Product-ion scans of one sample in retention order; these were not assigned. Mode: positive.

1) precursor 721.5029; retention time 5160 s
{"ions": [[633.0673, 4], [595.3325, 6], [551.6278, 10], [533.3777, 5], [506.8739, 6], [288.9836, 5], [271.9062, 6], [264.7703, 5], [184.8226, 5], [184.0725, 100], [181.0809, 6], [106.8978, 6]]}

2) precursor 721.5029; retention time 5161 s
{"ions": [[712.6284, 10], [704.7327, 34], [703.7640, 100], [702.9147, 41], [686.7218, 17], [663.7949, 10], [663.0696, 13], [661.6571, 48], [647.5708, 12], [633.6667, 16], [595.4581, 29], [561.4485, 13], [397.3247, 12], [184.1532, 34]]}

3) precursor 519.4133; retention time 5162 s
{"ions": [[503.2770, 17], [502.5723, 10], [501.5416, 100], [483.5198, 11], [461.3622, 10], [459.5170, 22], [457.5011, 7], [445.2429, 10], [431.4794, 10], [430.4297, 5], [371.3168, 6], [357.3903, 6], [327.2858, 6], [313.2418, 11]]}

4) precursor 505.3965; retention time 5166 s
{"ions": [[497.1996, 20], [489.3152, 8], [488.4572, 30], [487.5112, 100], [469.5344, 8], [447.5017, 20], [446.4703, 9], [444.9499, 7], [443.8621, 8], [429.4998, 7], [420.2157, 11], [417.4243, 13], [357.3419, 8], [283.1631, 16]]}

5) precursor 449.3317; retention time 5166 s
{"ions": [[433.2171, 10], [432.4373, 20], [431.4487, 100], [413.4372, 23], [405.3647, 9], [391.3391, 20], [389.3494, 23], [309.2237, 23], [308.3325, 17], [291.1552, 80], [290.2534, 54], [289.2961, 27], [143.1426, 13], [85.1071, 19]]}

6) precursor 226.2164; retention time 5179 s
{"ions": [[209.2205, 22], [208.1824, 25], [207.2554, 3], [193.1133, 3], [184.1532, 6], [180.1697, 6], [168.1201, 11], [167.1321, 100], [166.0979, 98], [150.1446, 22], [141.1053, 28], [127.1639, 3], [123.0948, 8], [100.1156, 28]]}

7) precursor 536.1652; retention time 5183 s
{"ions": [[503.1057, 10], [476.8687, 27], [417.8557, 12], [415.0353, 55], [359.0275, 15], [344.9753, 12], [341.0171, 8], [299.0609, 100], [281.0504, 57], [239.0939, 6], [223.0627, 9], [221.0835, 10], [167.0550, 14], [149.0444, 41]]}

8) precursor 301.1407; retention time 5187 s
{"ions": [[284.2696, 27], [283.2614, 100], [282.3148, 43], [273.1250, 14], [259.3239, 25], [255.1469, 21], [241.0681, 26], [240.2628, 93], [227.0728, 40], [217.2022, 12], [188.9347, 16], [175.1726, 10], [169.0433, 10], [139.0988, 11]]}

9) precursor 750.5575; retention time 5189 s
{"ions": [[733.7556, 31], [732.8077, 100], [732.0614, 14], [715.8746, 15], [714.7203, 18], [692.6259, 20], [691.9412, 19], [690.7688, 43], [689.8994, 15], [665.5262, 26], [626.7024, 25], [390.3948, 34], [387.1792, 35], [364.2938, 20]]}

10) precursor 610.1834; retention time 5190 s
{"ions": [[591.6611, 9], [418.9939, 7], [415.0349, 9], [400.9833, 10], [355.0687, 100], [353.3962, 7], [299.0609, 20], [297.3337, 6], [296.3304, 5], [285.0088, 26], [281.0502, 12], [239.0940, 16], [221.0835, 25], [149.0444, 16]]}

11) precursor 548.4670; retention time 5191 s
{"ions": [[459.4689, 64], [448.4626, 68], [227.1808, 63], [158.9949, 61], [133.0856, 88], [120.9950, 100], [108.9014, 61]]}

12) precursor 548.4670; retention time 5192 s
{"ions": [[540.1004, 10], [531.5031, 66], [530.5827, 100], [512.4573, 10], [506.5827, 9], [490.5128, 13], [489.5443, 15], [488.5161, 13], [487.8405, 12], [475.5647, 73], [471.5648, 9], [460.7911, 9], [418.4341, 10], [361.3477, 10]]}

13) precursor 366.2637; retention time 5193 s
{"ions": [[349.3065, 46], [348.2658, 100], [331.2516, 7], [323.1727, 7], [309.1829, 8], [308.1378, 8], [306.9612, 8], [306.1344, 19], [294.3359, 8], [292.2062, 8], [268.0353, 7], [238.2423, 7], [223.2067, 7], [194.1157, 6]]}

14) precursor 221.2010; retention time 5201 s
{"ions": [[204.2294, 17], [203.2234, 100], [193.1843, 9], [185.1957, 3], [184.0630, 3], [180.1249, 12], [177.0467, 13], [175.1166, 12], [165.9011, 3], [161.9344, 6], [161.1373, 22], [147.1660, 4], [141.1609, 4], [122.8749, 7]]}

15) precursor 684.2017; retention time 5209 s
{"ions": [[552.6056, 68], [429.0878, 36], [359.0275, 100], [355.0688, 58], [341.0168, 52], [299.0609, 16], [285.0087, 20], [281.0500, 10], [239.0940, 23], [225.0422, 30], [221.0834, 31], [167.0551, 10], [149.0444, 27], [132.1379, 12]]}

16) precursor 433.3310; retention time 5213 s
{"ions": [[322.9143, 6], [320.9183, 5], [212.9457, 4], [210.9493, 35], [208.9524, 24], [149.0227, 5], [98.9840, 100]]}

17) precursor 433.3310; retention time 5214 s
{"ions": [[416.3484, 34], [415.3828, 33], [322.9420, 71], [321.0151, 100], [319.0349, 9], [307.2350, 10], [293.2395, 10], [289.1253, 58], [275.1280, 48], [211.0184, 13], [208.9730, 7], [149.0253, 8], [141.0786, 25], [127.0525, 24]]}

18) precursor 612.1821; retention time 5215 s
{"ions": [[417.0325, 13], [402.9808, 15], [357.0665, 100], [356.0692, 40], [355.0687, 60], [301.0578, 17], [299.0608, 18], [287.0057, 22], [286.0093, 11], [285.0088, 26], [239.0939, 18], [223.0801, 11], [221.0835, 27], [149.0444, 26]]}

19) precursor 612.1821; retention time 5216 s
{"ions": [[595.4630, 13], [594.6398, 8], [593.6211, 3], [579.1608, 7], [373.1902, 6], [372.0801, 3], [371.1876, 4], [357.9429, 3], [357.0921, 100], [356.1078, 42], [355.1104, 57], [283.1381, 7], [281.0934, 5], [221.0370, 4]]}

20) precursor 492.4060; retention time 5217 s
{"ions": [[483.4408, 6], [475.3868, 41], [474.4192, 100], [457.4471, 15], [447.4764, 54], [446.4942, 7], [434.4517, 12], [433.4801, 15], [432.4557, 17], [431.8455, 6], [405.3277, 6], [404.3400, 7], [393.3589, 8], [343.2276, 16]]}

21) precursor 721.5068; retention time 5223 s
{"ions": [[704.8188, 72], [703.7958, 100], [702.8409, 74], [689.7769, 19], [686.2057, 21], [663.6649, 32], [661.6356, 82], [660.8018, 26], [633.5774, 39], [595.5063, 50], [580.6434, 19], [549.6381, 19], [517.3662, 19], [184.1746, 16]]}

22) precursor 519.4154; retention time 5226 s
{"ions": [[511.2273, 5], [503.3245, 14], [502.4535, 11], [501.5005, 100], [483.3474, 14], [477.3830, 8], [476.4253, 5], [461.3640, 20], [459.4869, 17], [445.4386, 13], [431.2831, 6], [421.5089, 5], [281.1675, 7], [195.1719, 6]]}

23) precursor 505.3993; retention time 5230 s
{"ions": [[497.1392, 36], [489.2687, 5], [488.4599, 14], [487.5179, 100], [486.6539, 5], [447.4103, 29], [445.5185, 14], [431.4510, 6], [417.4631, 6], [377.4413, 5], [357.2609, 5], [283.1458, 8], [281.1765, 12], [261.8774, 5]]}

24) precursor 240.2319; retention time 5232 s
{"ions": [[222.2081, 17], [198.2108, 3], [194.2198, 3], [182.1166, 3], [181.1979, 100], [180.1055, 13], [169.1627, 4], [164.1862, 18], [141.1510, 11], [123.1605, 2], [114.1500, 5], [100.1366, 37]]}

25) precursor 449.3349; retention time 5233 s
{"ions": [[433.1910, 25], [432.3915, 24], [431.4061, 100], [391.3046, 19], [389.3611, 23], [309.2042, 24], [308.3690, 20], [307.3228, 24], [291.2147, 86], [290.2050, 96], [289.2355, 35], [143.0703, 19], [142.0711, 63], [141.0952, 53]]}

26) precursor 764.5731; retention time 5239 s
{"ions": [[755.8927, 11], [747.7798, 50], [746.7250, 100], [745.4552, 15], [737.2045, 13], [728.5867, 16], [706.7618, 25], [705.8118, 15], [704.6588, 33], [685.5094, 11], [679.4783, 24], [676.4895, 11], [670.9865, 11], [623.7122, 25]]}

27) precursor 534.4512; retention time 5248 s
{"ions": [[526.2897, 9], [525.5463, 13], [517.5438, 61], [516.5538, 100], [499.5537, 10], [491.2493, 9], [476.3448, 26], [475.2401, 20], [474.3607, 36], [449.2874, 12], [447.4207, 17], [432.4167, 9], [416.2594, 11], [312.2807, 8]]}

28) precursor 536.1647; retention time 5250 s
{"ions": [[503.1054, 9], [476.8686, 26], [417.8557, 12], [415.0352, 56], [359.0275, 15], [344.9751, 13], [341.0168, 8], [299.0609, 100], [281.0503, 57], [239.0940, 7], [223.0628, 10], [221.0834, 9], [167.0549, 13], [149.0444, 41]]}

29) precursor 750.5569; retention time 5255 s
{"ions": [[733.7383, 43], [732.6283, 100], [715.7322, 24], [714.7123, 9], [692.3990, 15], [690.8488, 15], [689.9019, 14], [663.7559, 21], [626.7587, 13], [498.5959, 7], [415.1941, 7], [390.3782, 11], [387.2008, 14], [364.3325, 29]]}

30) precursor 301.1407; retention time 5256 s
{"ions": [[284.2112, 43], [283.3069, 100], [265.2127, 18], [257.2823, 11], [245.2585, 25], [242.1939, 10], [241.2060, 11], [235.2253, 10], [213.2413, 13], [197.1218, 9], [191.2080, 14], [177.1810, 12], [175.0946, 9], [171.1804, 20]]}

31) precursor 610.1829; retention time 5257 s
{"ions": [[591.6613, 8], [418.9938, 7], [415.0353, 10], [400.9840, 10], [355.0690, 100], [353.3968, 6], [344.9760, 6], [299.0611, 22], [297.3340, 6], [285.0089, 27], [281.0506, 13], [239.0941, 17], [221.0836, 25], [149.0445, 16]]}

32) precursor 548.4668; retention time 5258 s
{"ions": [[484.0805, 55], [231.2672, 58], [133.0846, 100], [120.9960, 78], [120.0727, 66], [119.0697, 54]]}

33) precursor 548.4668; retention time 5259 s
{"ions": [[532.2402, 11], [531.3907, 86], [530.4324, 100], [513.4879, 10], [506.9336, 6], [490.3864, 31], [489.1417, 16], [488.1110, 24], [475.5397, 91], [474.4911, 18], [471.4097, 12], [463.2182, 13], [447.2302, 12], [306.2295, 7]]}

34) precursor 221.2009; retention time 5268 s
{"ions": [[204.8212, 3], [203.1658, 100], [180.1066, 6], [165.1787, 14], [161.1246, 48], [151.1324, 10], [145.0412, 3], [133.1194, 5], [125.1314, 6], [123.1581, 10], [121.0819, 3], [119.1069, 3], [104.1408, 7], [83.0112, 7]]}

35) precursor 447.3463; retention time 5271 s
{"ions": [[431.2123, 6], [429.4195, 2], [307.2020, 29], [289.1246, 100], [287.9849, 3], [148.9706, 5], [141.0748, 61], [99.0974, 10], [85.0883, 12]]}

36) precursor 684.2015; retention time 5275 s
{"ions": [[552.6057, 67], [429.0874, 34], [400.9835, 10], [359.0276, 100], [355.0688, 59], [341.0167, 49], [299.0608, 16], [285.0091, 18], [281.0507, 10], [239.0940, 23], [225.0422, 27], [221.0834, 30], [149.0444, 27], [132.1378, 11]]}

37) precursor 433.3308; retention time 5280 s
{"ions": [[322.9160, 6], [320.9178, 7], [210.9492, 35], [208.9524, 28], [149.0227, 4], [98.9840, 100]]}

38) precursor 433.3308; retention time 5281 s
{"ions": [[416.2987, 28], [415.3320, 54], [373.2456, 13], [345.1987, 16], [322.9499, 88], [320.9029, 100], [319.0383, 16], [307.2392, 16], [293.1469, 16], [289.0800, 61], [275.0788, 59], [141.0937, 42], [127.0025, 30], [85.0925, 14]]}

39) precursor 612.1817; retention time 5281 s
{"ions": [[417.0339, 11], [402.9817, 12], [357.0663, 100], [356.0695, 35], [355.0685, 52], [301.0580, 16], [299.0606, 20], [287.0057, 21], [286.0088, 11], [285.0089, 27], [281.0505, 11], [239.0940, 19], [221.0834, 32], [149.0443, 25]]}

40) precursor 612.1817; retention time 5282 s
{"ions": [[595.4097, 12], [594.5472, 9], [593.6373, 5], [579.2738, 11], [552.6191, 4], [373.2436, 5], [371.2278, 2], [357.1224, 100], [356.1087, 34], [355.1227, 51], [283.2060, 6], [281.1188, 6], [222.0955, 2], [221.0552, 3]]}

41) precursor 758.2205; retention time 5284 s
{"ions": [[503.1054, 8], [429.0868, 14], [415.0349, 29], [359.0272, 29], [355.0683, 22], [341.0160, 14], [299.0605, 46], [281.0501, 30], [239.0940, 10], [225.0419, 11], [221.0833, 16], [184.0726, 100], [167.0549, 6], [149.0443, 24]]}

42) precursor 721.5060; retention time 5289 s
{"ions": [[654.9767, 5], [540.4292, 5], [471.7167, 4], [469.5121, 4], [411.6913, 4], [357.0662, 5], [327.7418, 5], [230.1698, 5], [219.2302, 5], [184.0727, 100], [137.0583, 6]]}

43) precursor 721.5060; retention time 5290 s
{"ions": [[705.6843, 20], [704.7365, 43], [703.7671, 100], [702.9065, 48], [686.7979, 18], [685.7006, 21], [663.7810, 35], [662.6573, 17], [661.4513, 86], [645.7993, 16], [644.1261, 19], [604.7260, 19], [595.5253, 44], [184.1987, 25]]}

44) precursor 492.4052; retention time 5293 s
{"ions": [[483.7682, 17], [475.9473, 10], [475.3371, 61], [474.5248, 100], [457.5055, 12], [448.5081, 10], [447.4904, 81], [446.5183, 12], [434.3053, 14], [433.4325, 19], [432.3708, 33], [418.4433, 12], [375.3556, 8], [343.2498, 14]]}

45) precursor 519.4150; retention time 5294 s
{"ions": [[511.1246, 6], [503.3487, 13], [502.5072, 20], [501.4837, 100], [483.6939, 5], [473.5706, 5], [461.5258, 16], [459.3206, 25], [445.4506, 14], [431.3426, 11], [401.4705, 6], [389.1828, 5], [327.3157, 7], [281.2435, 11]]}

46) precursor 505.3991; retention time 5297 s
{"ions": [[497.1677, 14], [489.1169, 7], [488.4543, 15], [487.5528, 100], [470.4352, 6], [469.4583, 8], [463.3585, 7], [447.4317, 18], [445.3431, 17], [431.3632, 8], [417.2482, 8], [283.1071, 9], [281.0341, 9], [209.1031, 7]]}

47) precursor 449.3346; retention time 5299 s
{"ions": [[433.2447, 27], [432.5124, 42], [431.3853, 92], [405.6770, 11], [391.3848, 21], [389.3671, 16], [309.2896, 25], [308.3141, 23], [307.3057, 12], [291.3174, 84], [290.2804, 100], [142.1435, 48], [141.1738, 69], [85.0314, 28]]}

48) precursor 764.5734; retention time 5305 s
{"ions": [[747.7605, 21], [746.7521, 100], [745.9537, 11], [734.4082, 10], [729.9664, 12], [728.6329, 10], [706.7722, 22], [704.7715, 24], [703.8140, 9], [679.5256, 12], [676.6522, 11], [623.7390, 26], [509.3822, 10], [465.3569, 11]]}

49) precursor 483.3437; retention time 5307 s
{"ions": [[474.9361, 12], [466.3746, 80], [465.3912, 100], [448.4856, 10], [441.2826, 11], [425.3229, 17], [424.3557, 15], [423.4604, 48], [407.1989, 10], [395.2911, 14], [343.1427, 19], [329.2529, 20], [309.2543, 9], [227.1083, 24]]}

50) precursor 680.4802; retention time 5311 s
{"ions": [[663.6240, 77], [662.6750, 100], [662.0560, 14], [644.6648, 8], [631.0402, 7], [624.5525, 30], [623.5546, 18], [621.6212, 8], [620.6953, 20], [604.5419, 9], [596.3042, 7], [595.4868, 12], [593.7792, 14], [568.6856, 11]]}

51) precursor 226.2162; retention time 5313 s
{"ions": [[209.1328, 15], [208.2348, 23], [207.1648, 5], [185.1023, 3], [184.1596, 8], [169.2173, 4], [167.1608, 100], [166.0948, 95], [165.1877, 3], [154.1706, 3], [150.1486, 17], [141.1094, 25], [123.1409, 8], [100.1076, 25]]}

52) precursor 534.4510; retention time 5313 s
{"ions": [[492.8809, 30], [474.8711, 100], [465.0289, 11], [448.2071, 14], [431.8421, 12], [430.9095, 10], [415.8587, 65], [347.9238, 19], [314.3567, 12], [288.9089, 11], [265.3040, 10], [231.1611, 11], [172.8638, 11], [128.0278, 10]]}

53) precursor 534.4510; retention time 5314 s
{"ions": [[526.3120, 21], [518.4065, 10], [517.4056, 68], [516.4863, 100], [506.5912, 8], [499.4673, 11], [498.4531, 9], [477.2641, 9], [476.3969, 15], [475.1389, 39], [474.0862, 28], [448.8504, 8], [447.3917, 7], [419.2251, 7]]}

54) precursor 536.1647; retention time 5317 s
{"ions": [[503.1049, 9], [476.8686, 28], [417.8558, 13], [415.0352, 57], [359.0274, 17], [344.9752, 13], [341.0169, 8], [299.0609, 100], [281.0504, 58], [239.0939, 6], [223.0627, 10], [221.0834, 10], [167.0549, 12], [149.0444, 43]]}

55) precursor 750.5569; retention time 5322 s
{"ions": [[733.6176, 44], [732.7250, 100], [715.6444, 14], [714.7252, 19], [707.8989, 12], [692.4539, 20], [690.6204, 38], [665.3351, 25], [663.7433, 12], [626.8505, 20], [518.0477, 11], [392.3571, 13], [390.3566, 27], [387.3611, 14]]}

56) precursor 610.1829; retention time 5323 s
{"ions": [[591.6616, 7], [418.9940, 9], [415.0350, 10], [400.9836, 10], [355.0688, 100], [353.3962, 5], [344.9753, 5], [299.0609, 21], [285.0088, 29], [281.0503, 12], [239.0940, 16], [221.0835, 25], [167.0548, 5], [149.0444, 16]]}

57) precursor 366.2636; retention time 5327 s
{"ions": [[349.3105, 42], [348.3427, 100], [324.2009, 8], [322.1735, 6], [308.2729, 6], [306.2813, 37], [305.2562, 5], [303.2731, 8], [294.2729, 8], [240.2970, 6], [225.1621, 8], [217.1897, 5], [212.2108, 5], [152.0937, 5]]}

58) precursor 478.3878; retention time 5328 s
{"ions": [[437.8607, 5], [419.8512, 100], [418.8573, 3], [360.8372, 38], [322.9134, 36], [304.9030, 13], [281.9113, 5], [265.8018, 2], [263.9011, 7], [167.9907, 2], [99.8720, 2], [95.0851, 3]]}

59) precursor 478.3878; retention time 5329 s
{"ions": [[461.4501, 51], [460.4332, 100], [459.5229, 21], [443.2438, 8], [442.4986, 10], [437.1172, 10], [433.4954, 13], [421.3519, 9], [420.1684, 18], [419.1202, 25], [418.3567, 15], [393.3979, 12], [391.4100, 8], [390.3142, 8]]}

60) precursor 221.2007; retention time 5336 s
{"ions": [[204.2067, 15], [203.2101, 100], [193.2375, 14], [175.2006, 8], [165.1157, 41], [163.9823, 9], [163.1208, 22], [161.1074, 24], [137.1239, 8], [135.1720, 10], [133.1482, 9], [123.0746, 10], [118.0807, 11], [109.0472, 8]]}

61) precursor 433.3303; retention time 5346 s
{"ions": [[322.9143, 4], [320.9175, 7], [212.9456, 5], [210.9492, 36], [208.9524, 25], [149.0228, 3], [133.0856, 2], [98.9839, 100]]}

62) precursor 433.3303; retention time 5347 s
{"ions": [[416.3456, 25], [415.3622, 38], [345.2364, 11], [322.9459, 71], [322.1116, 9], [320.9446, 100], [318.9750, 19], [293.2941, 19], [289.1387, 52], [275.1141, 48], [211.0321, 9], [149.0556, 11], [141.0939, 32], [127.1649, 30]]}

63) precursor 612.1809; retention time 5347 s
{"ions": [[417.0327, 12], [402.9816, 14], [357.0663, 100], [356.0690, 38], [355.0685, 61], [301.0580, 16], [299.0606, 21], [287.0054, 23], [286.0089, 12], [285.0086, 30], [239.0939, 19], [223.0799, 15], [221.0834, 31], [149.0444, 28]]}

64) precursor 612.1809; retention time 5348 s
{"ions": [[595.5049, 15], [594.6097, 8], [593.5598, 4], [579.2161, 10], [527.3174, 3], [373.1880, 7], [372.1433, 4], [357.0725, 100], [356.0865, 38], [355.0861, 51], [283.2109, 4], [281.0535, 4], [223.0679, 3], [221.0978, 3]]}

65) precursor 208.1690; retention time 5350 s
{"ions": [[208.1689, 100], [166.1582, 1]]}

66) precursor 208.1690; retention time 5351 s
{"ions": [[191.0674, 23], [190.1247, 89], [180.1902, 34], [167.0155, 11], [166.1506, 100], [164.1984, 10], [162.0409, 16], [152.1345, 27], [148.0650, 9], [138.1698, 29], [137.1713, 16], [132.1767, 13], [130.0608, 11], [124.1420, 29]]}

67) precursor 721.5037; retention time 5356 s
{"ions": [[671.5964, 5], [659.1882, 5], [612.7434, 4], [575.5539, 4], [575.5268, 4], [533.3716, 5], [389.9892, 4], [360.3090, 5], [321.7328, 4], [321.7238, 4], [185.0772, 6], [184.0727, 100], [118.0189, 5]]}

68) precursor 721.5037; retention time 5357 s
{"ions": [[705.5221, 26], [704.6492, 50], [703.7078, 100], [702.9075, 43], [689.7050, 13], [685.5485, 22], [677.9127, 12], [676.9360, 14], [663.6602, 14], [661.6030, 48], [636.6177, 21], [595.5438, 28], [582.3495, 14], [252.2757, 11]]}

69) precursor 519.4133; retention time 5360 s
{"ions": [[510.9967, 6], [503.2763, 19], [502.4746, 23], [501.5083, 100], [461.4623, 13], [459.4153, 20], [457.5216, 6], [445.3906, 11], [432.3480, 5], [431.4058, 10], [391.2079, 7], [387.3083, 7], [327.3642, 4], [281.1970, 16]]}

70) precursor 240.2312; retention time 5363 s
{"ions": [[223.2202, 14], [222.1808, 14], [198.1888, 4], [194.2373, 5], [182.1975, 3], [181.1982, 100], [180.1233, 19], [164.1878, 15], [155.1942, 4], [141.0661, 7], [136.1210, 2], [100.1123, 33], [86.1104, 8]]}

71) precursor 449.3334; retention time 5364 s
{"ions": [[433.2653, 22], [432.3421, 44], [431.3481, 100], [405.4519, 14], [391.4489, 18], [389.3265, 20], [309.2733, 24], [308.2222, 27], [307.2765, 13], [291.1737, 82], [290.1668, 48], [289.3020, 30], [142.1029, 53], [141.1089, 54]]}

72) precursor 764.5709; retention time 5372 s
{"ions": [[747.7008, 54], [746.6918, 100], [730.7875, 17], [729.8849, 23], [706.7825, 30], [705.4946, 23], [704.6381, 35], [702.6700, 19], [690.7567, 22], [687.9213, 18], [679.5868, 27], [664.5780, 19], [623.7192, 17], [579.4798, 18]]}

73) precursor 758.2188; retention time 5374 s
{"ions": [[503.1069, 6], [429.0870, 16], [415.0350, 27], [359.0271, 31], [355.0686, 23], [341.0164, 14], [299.0606, 49], [281.0501, 26], [239.0933, 8], [225.0416, 12], [221.0834, 16], [184.0726, 100], [167.0552, 7], [149.0443, 24]]}

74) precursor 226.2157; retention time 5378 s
{"ions": [[226.2176, 5], [209.1386, 15], [208.1947, 23], [198.1790, 4], [190.1594, 2], [185.0208, 2], [184.1413, 6], [169.2039, 5], [167.1701, 78], [166.0867, 100], [155.1809, 2], [150.1187, 23], [141.1776, 18], [100.1141, 28]]}

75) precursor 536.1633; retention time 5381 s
{"ions": [[503.1057, 9], [476.8687, 29], [417.8558, 13], [415.0352, 55], [359.0274, 16], [344.9751, 13], [341.0168, 7], [299.0609, 100], [281.0503, 56], [239.0939, 6], [223.0627, 10], [221.0833, 9], [167.0550, 11], [149.0444, 39]]}

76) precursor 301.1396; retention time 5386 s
{"ions": [[284.1320, 18], [283.2260, 100], [259.2156, 23], [255.2344, 10], [241.1589, 9], [240.2657, 45], [237.2573, 9], [227.2387, 11], [215.0917, 11], [213.1572, 8], [189.1136, 11], [171.0315, 10], [167.1889, 9], [155.1212, 9]]}

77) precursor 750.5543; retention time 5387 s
{"ions": [[733.6368, 64], [732.6652, 100], [731.7526, 11], [692.5084, 17], [690.7484, 33], [674.5997, 12], [665.5513, 12], [664.8661, 14], [626.8511, 21], [609.7810, 17], [604.7761, 10], [390.2645, 15], [386.9971, 19], [364.3764, 31]]}

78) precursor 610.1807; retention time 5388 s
{"ions": [[591.6613, 6], [418.9943, 7], [415.0353, 9], [400.9835, 11], [355.0689, 100], [353.3960, 5], [299.0609, 22], [297.3340, 5], [285.0089, 29], [281.0504, 12], [239.0941, 17], [221.0836, 24], [167.0549, 5], [149.0445, 16]]}

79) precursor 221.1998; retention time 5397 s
{"ions": [[206.1017, 7], [203.2391, 100], [193.1220, 11], [180.0666, 10], [179.1703, 20], [178.0290, 5], [165.1047, 10], [164.1333, 3], [163.1710, 8], [162.1010, 6], [161.1854, 9], [137.1087, 16], [121.0234, 3], [111.0972, 3]]}

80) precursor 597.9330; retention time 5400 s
{"ions": [[581.4518, 100], [580.4958, 96], [579.4628, 48], [561.7205, 20], [540.2881, 15], [539.2851, 18], [538.1851, 24], [537.3514, 18], [536.5302, 10], [513.3434, 27], [512.4996, 13], [507.0762, 12], [496.5892, 11], [293.1579, 11]]}

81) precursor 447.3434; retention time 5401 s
{"ions": [[431.0702, 6], [429.2109, 3], [307.2495, 36], [289.0966, 100], [148.9996, 4], [141.0404, 57], [99.0739, 11]]}

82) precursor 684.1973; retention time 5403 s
{"ions": [[552.6055, 58], [400.9833, 11], [359.0274, 100], [355.0687, 28], [341.0166, 47], [299.0606, 22], [285.0083, 33], [281.0502, 14], [239.0941, 21], [225.0421, 39], [221.0834, 34], [167.0546, 13], [149.0443, 43], [132.1379, 10]]}

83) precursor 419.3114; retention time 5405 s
{"ions": [[402.2574, 10], [401.3402, 41], [383.4193, 8], [360.6689, 4], [359.2764, 6], [345.2615, 8], [293.1295, 44], [275.1688, 100], [261.1758, 4], [211.1538, 5], [148.9973, 24], [141.1279, 4], [127.0260, 46], [71.1007, 4]]}

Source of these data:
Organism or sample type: Homo sapiens
Acquired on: LTQ Orbitrap Velos
Method: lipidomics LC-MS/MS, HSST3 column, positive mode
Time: 48 h
Treatment: icMERS-CoV infection
Material: primary lung fibroblasts
Title: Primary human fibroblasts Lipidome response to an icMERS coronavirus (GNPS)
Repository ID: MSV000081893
